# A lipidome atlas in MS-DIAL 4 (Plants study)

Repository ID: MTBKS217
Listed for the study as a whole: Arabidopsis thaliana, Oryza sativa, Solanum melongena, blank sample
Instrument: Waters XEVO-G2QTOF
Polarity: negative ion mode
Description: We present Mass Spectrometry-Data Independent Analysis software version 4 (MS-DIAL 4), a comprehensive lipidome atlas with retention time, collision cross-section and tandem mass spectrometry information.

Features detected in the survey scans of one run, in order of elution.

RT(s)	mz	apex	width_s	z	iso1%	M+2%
74	1397.7411	3.8e2	5	-	-	-
74	123.0612	2.7e2	5	-	-	-
75	735.3869	8.0e2	5	-	-	-
75	1351.7323	5.5e2	4	1	42	-
75	802.2325	5.4e2	4	-	-	-
75	136.0533	4.0e2	4	-	-	-
75	836.2089	3.8e2	7	-	-	-
75	210.9537	2.9e2	3	-	-	-
75	801.2258	2.7e2	3	-	-	-
75	791.3142	2.5e2	5	-	-	-
76	838.2140	4.1e2	3	-	-	-
76	777.2965	3.5e2	5	1	38	-
76	751.3685	2.6e2	3	-	-	-
77	800.2342	5.7e2	5	-	-	-
77	843.2798	2.4e2	5	-	-	-
78	311.1716	6.3e2	4	-	-	-
78	137.0085	3.7e2	4	-	-	-
78	533.2988	4.0e2	4	-	-	-
79	106.0421	4.2e2	4	-	-	-
79	187.9424	3.2e2	7	-	-	-
79	145.9272	3.0e2	4	-	-	-
79	116.9292	2.9e2	6	-	-	-
79	130.0416	2.5e2	5	-	-	-
80	322.7137	3.6e2	4	-	-	-
80	259.8175	3.5e2	2	-	-	-
80	142.8807	3.3e2	4	-	-	-
80	317.8324	2.7e2	3	-	-	-
80	299.8719	4.6e2	4	-	-	-
80	297.8738	2.6e2	6	-	-	-
80	579.2951	6.6e2	2	-	-	-
80	476.2813	2.5e2	3	-	-	-
81	255.8232	8.0e2	7	-	-	-
81	261.8961	4.8e2	5	-	-	-
81	206.9697	3.8e2	2	-	-	-
81	121.0422	3.2e2	2	-	-	-
81	144.8831	3.3e2	2	-	-	-
81	101.9342	6.2e2	7	-	-	-
81	124.0517	3.4e2	3	-	-	-
81	195.8110	3.3e2	3	-	-	-
81	178.9788	2.9e2	8	-	-	-
82	197.8111	3.3e2	5	-	-	-
82	215.8665	2.8e2	4	-	-	-
82	261.8896	3.3e2	2	-	-	-
82	297.8685	2.5e2	4	-	-	-
82	913.4738	4.1e2	2	-	-	-
82	299.0050	3.2e2	2	-	-	-
82	146.9672	2.7e2	6	-	-	-
82	146.9398	3.6e2	5	-	-	-
82	207.8373	3.6e2	2	-	-	-
83	256.9568	5.9e2	6	-	-	-
83	145.9278	4.0e2	2	-	-	-
83	197.8054	3.8e2	1	-	-	-
83	299.8684	3.8e2	2	-	-	-
83	162.8398	3.8e2	2	-	-	-
83	320.7164	3.8e2	3	-	-	-
83	190.9311	3.2e2	3	-	-	-
83	129.9380	3.0e2	5	-	-	-
83	121.0379	2.8e2	2	-	-	-
83	200.8612	2.6e2	2	-	-	-
84	263.8924	3.2e2	4	-	-	-
84	187.9405	2.9e2	4	-	-	-
84	123.0528	3.3e2	3	-	-	-
84	106.0424	3.1e2	3	-	-	-
84	182.8384	3.3e2	11	-	-	-
84	399.9367	2.6e2	3	-	-	-
85	101.9345	5.2e2	8	-	-	-
85	322.7183	3.4e2	2	-	-	-
85	221.8421	5.1e2	3	-	-	-
85	351.0710	4.5e2	3	-	-	-
85	353.0918	4.4e2	3	-	-	-
85	297.8750	3.8e2	2	-	-	-
85	159.9789	3.0e2	3	-	-	-
85	178.9789	2.9e2	10	-	-	-
85	255.8256	7.4e2	8	-	-	-
85	695.4654	3.5e2	8	-	-	-
85	520.2710	2.6e2	1	-	-	-
85	210.9530	2.5e2	10	-	-	-
85	206.9740	3.9e2	2	-	-	-
85	261.8930	3.6e2	2	-	-	-
85	125.8728	2.9e2	5	-	-	-
85	215.8708	2.7e2	2	-	-	-
86	195.8126	4.0e2	4	-	-	-
86	303.9390	2.9e2	3	-	-	-
86	187.8611	2.8e2	3	-	-	-
86	249.9793	3.8e2	2	-	-	-
86	322.7144	3.0e2	4	-	-	-
86	231.9332	2.8e2	6	-	-	-
87	297.8667	2.5e2	4	-	-	-
87	200.8583	2.4e2	3	-	-	-
88	299.8702	3.6e2	5	-	-	-
88	644.0944	2.6e2	3	-	-	-
88	606.1340	7.2e2	2	-	-	-
88	579.2249	4.8e2	4	1	36	-
88	293.1760	2.7e2	4	-	-	-
88	263.8953	2.6e2	6	-	-	-
89	963.5270	4.8e2	4	-	-	-
90	293.2106	6.0e2	5	-	-	-
90	597.3409	4.1e2	3	-	-	-
90	295.2315	3.7e2	5	-	-	-
91	674.1463	6.0e2	4	-	-	-
